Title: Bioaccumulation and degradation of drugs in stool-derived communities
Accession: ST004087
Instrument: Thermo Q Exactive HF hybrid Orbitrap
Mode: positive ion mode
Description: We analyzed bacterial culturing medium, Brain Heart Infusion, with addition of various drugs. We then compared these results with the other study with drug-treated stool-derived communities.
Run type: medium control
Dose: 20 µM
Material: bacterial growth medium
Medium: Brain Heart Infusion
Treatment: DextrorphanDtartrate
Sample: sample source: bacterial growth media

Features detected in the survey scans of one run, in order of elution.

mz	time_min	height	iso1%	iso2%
104.5817	2.65	9.4e5	-	-
74.9268	2.65	8.4e5	-	-
340.1982	2.65	6.2e5	-	-
147.0764	2.65	6.2e5	-	-
114.1028	2.65	6.0e5	-	-
65.0394	2.65	6.0e5	-	-
519.3141	2.65	5.9e5	-	-
320.1241	2.65	5.1e5	-	-
466.2065	2.65	4.6e5	-	-
126.0914	2.65	4.5e5	-	-
107.0610	2.65	4.5e5	-	-
400.1983	2.65	4.5e5	-	-
74.9282	2.65	4.4e5	-	-
687.4031	2.65	3.8e5	-	-
186.1489	2.65	3.7e5	-	-
168.5850	2.65	3.6e5	-	-
204.0867	2.65	3.5e5	-	-
239.1026	2.66	4.1e6	14	-
276.1555	2.66	4.0e6	12	-
130.0864	2.66	3.0e6	-	-
112.0759	2.66	2.4e6	-	-
158.0812	2.66	1.8e6	-	-
347.1562	2.66	1.8e6	-	-
528.2656	2.66	1.4e6	40	-
391.2307	2.66	1.3e6	-	-
198.0735	2.66	1.2e6	-	-
254.1863	2.66	8.6e5	-	-
216.0980	2.66	8.0e5	-	-
852.4963	2.66	7.9e5	-	-
445.2293	2.66	7.5e5	-	-
805.4213	2.66	7.1e5	-	-
300.1666	2.66	6.5e5	-	-
234.1450	2.66	6.4e5	-	-
547.2511	2.66	6.2e5	-	-
308.1604	2.66	5.0e5	-	-
65.0405	2.66	4.4e5	-	-
133.0739	2.66	2.1e6	-	-
436.2165	2.66	1.5e6	-	-
350.1379	2.66	1.2e6	-	-
374.1380	2.66	1.1e6	-	-
201.1233	2.66	8.9e5	-	-
334.1972	2.66	8.9e5	-	-
263.1463	2.66	8.9e5	-	-
114.0663	2.66	8.5e5	-	-
307.1610	2.66	8.5e5	-	-
272.1716	2.66	5.1e5	-	-
773.4309	2.66	5.0e5	-	-
350.1744	2.66	4.8e5	-	-
129.0548	2.66	4.7e5	-	-
812.4515	2.66	4.5e5	-	-
603.3359	2.66	4.2e5	-	-
510.2545	2.66	3.4e5	-	-
331.1976	2.67	3.6e6	15	-
264.1013	2.67	1.7e6	-	-
164.0918	2.67	7.7e5	-	-
131.0816	2.67	7.6e5	-	-
254.1114	2.67	5.7e5	-	-
464.2144	2.67	5.0e5	-	-
433.2292	2.67	5.0e5	-	-
110.0603	2.67	4.8e5	-	-
255.1450	2.67	4.1e5	-	-
69.8116	2.67	3.9e5	-	-
506.2811	2.67	3.5e5	-	-
198.0873	2.68	4.1e6	-	-
359.2653	2.68	3.9e6	-	-
279.1009	2.68	2.8e6	-	-
281.1132	2.68	2.7e6	11	-
90.0515	2.68	2.3e6	-	-
619.3274	2.68	2.0e6	43	-
465.2822	2.68	1.7e6	-	-
401.2032	2.68	1.7e6	-	-
366.1637	2.68	1.6e6	-	-
90.0599	2.68	1.4e6	-	-
458.2609	2.68	1.3e6	-	-
488.2719	2.68	8.9e5	-	-
266.1865	2.68	7.9e5	-	-
531.2772	2.68	7.0e5	-	-
407.2654	2.68	6.4e5	-	-
498.3396	2.68	5.8e5	-	-
275.1238	2.68	5.5e5	-	-
549.2277	2.68	4.6e5	-	-
266.1597	2.68	4.6e5	-	-
423.2351	2.68	4.2e5	-	-
86.0459	2.68	4.2e5	-	-
511.2873	2.68	3.8e5	-	-
306.1659	2.68	4.2e6	13	-
373.2809	2.68	3.5e6	18	-
527.2463	2.68	3.0e6	-	-
562.2539	2.68	2.1e6	28	-
157.0608	2.68	1.8e6	-	-
262.1285	2.68	1.6e6	-	-
310.1672	2.68	1.5e6	-	-
546.2769	2.68	1.4e6	-	-
325.1488	2.68	1.1e6	-	-
527.2814	2.68	1.1e6	-	-
333.1403	2.68	1.1e6	-	-
133.0609	2.68	1.0e6	-	-
314.1711	2.68	8.6e5	-	-
195.1129	2.68	8.3e5	-	-
340.1496	2.68	8.3e5	-	-
589.3190	2.68	8.1e5	-	-
499.2876	2.68	5.9e5	-	-
559.3073	2.68	5.6e5	-	-
509.2434	2.68	4.9e5	-	-
242.1135	2.68	4.8e5	-	-
86.0443	2.68	4.8e5	-	-
342.1648	2.68	3.3e5	-	-
271.1289	2.69	1.7e6	-	-
233.1496	2.69	1.6e6	-	-
268.1268	2.69	1.6e6	-	-
276.1377	2.69	1.1e6	-	-
388.1351	2.69	1.0e6	-	-
382.2449	2.69	9.6e5	-	-
491.2827	2.69	6.1e5	-	-
308.1272	2.69	5.6e5	-	-
485.2719	2.69	4.4e5	-	-
465.2189	2.69	3.5e5	-	-
61.5365	2.69	3.4e5	-	-
411.2240	2.69	3.4e5	-	-
497.2719	2.70	4.0e6	26	-
528.2302	2.70	3.0e6	22	-
423.1976	2.70	2.5e6	14	-
280.2019	2.70	1.7e6	23	-
374.2031	2.70	1.5e6	-	-
118.0613	2.70	1.5e6	-	-
524.2465	2.70	5.4e5	-	-
61.5356	2.70	5.2e5	-	-
239.1138	2.70	4.3e5	-	-
437.2030	2.70	4.5e6	24	-
290.1710	2.70	4.2e6	11	-
83.0608	2.70	2.7e6	-	-
375.1874	2.70	2.1e6	-	-
277.1395	2.70	1.6e6	-	-
362.1921	2.70	1.5e6	-	-
635.2832	2.70	1.2e6	25	-
530.2945	2.70	1.2e6	-	-
418.2291	2.70	1.0e6	-	-
363.1509	2.70	9.5e5	-	-
492.2662	2.70	9.2e5	-	-
67.2894	2.70	8.8e5	-	-
892.4455	2.70	8.8e5	75	-
391.2188	2.70	8.3e5	-	-
419.2428	2.70	7.6e5	-	-
377.2032	2.70	7.3e5	-	-
508.2382	2.70	7.2e5	-	-
462.2560	2.70	7.0e5	-	-
385.2081	2.70	6.9e5	-	-
565.2618	2.70	6.5e5	35	-
215.1026	2.70	6.5e5	-	-
472.2396	2.70	6.4e5	-	-
67.2906	2.70	5.9e5	-	-
425.2503	2.70	5.9e5	-	-
432.2452	2.70	5.8e5	-	-
336.1789	2.70	5.8e5	-	-
270.1579	2.70	5.7e5	-	-
199.1076	2.70	5.6e5	-	-
459.2451	2.70	5.5e5	-	-
360.1876	2.70	5.2e5	-	-
672.3546	2.70	5.2e5	-	-
273.1445	2.70	5.1e5	-	-
330.1661	2.70	5.0e5	-	-
367.1973	2.70	4.4e5	-	-
563.3028	2.70	4.1e5	-	-
210.0431	2.70	3.8e5	-	-
372.1880	2.70	3.3e5	-	-
755.3933	2.71	3.5e6	42	-
343.1976	2.71	2.6e6	18	-
214.1185	2.71	2.4e6	-	-
278.1165	2.71	1.8e6	-	-
84.0448	2.71	1.8e6	-	-
121.0626	2.71	1.3e6	-	-
244.1655	2.71	1.1e6	-	-
328.1979	2.71	1.0e6	-	-
646.3408	2.71	9.9e5	-	-
665.3133	2.71	9.0e5	-	-
671.3504	2.71	6.4e5	-	-
529.2979	2.71	6.3e5	-	-
577.3353	2.71	6.3e5	-	-
419.2135	2.71	6.2e5	-	-
460.2398	2.71	6.2e5	-	-
251.1139	2.71	6.0e5	-	-
388.2076	2.71	5.8e5	-	-
206.1023	2.71	5.7e5	-	-
148.0605	2.71	4.4e5	-	-
61.7820	2.71	4.3e5	-	-
278.1236	2.71	3.7e5	-	-
70.0351	2.71	3.5e5	-	-
399.2234	2.71	3.4e5	-	-
329.0051	2.71	3.3e5	-	-
304.1503	2.72	3.7e6	14	-
466.2272	2.72	3.5e6	23	-
348.1766	2.72	3.1e6	17	-
184.0716	2.72	2.8e6	-	-
456.3180	2.72	2.2e6	23	-
333.1766	2.72	1.7e6	-	-
311.1238	2.72	1.4e6	-	-
373.2558	2.72	1.1e6	-	-
368.2298	2.72	1.1e6	-	-
879.4565	2.72	1.1e6	40	-
288.1554	2.72	9.9e5	-	-
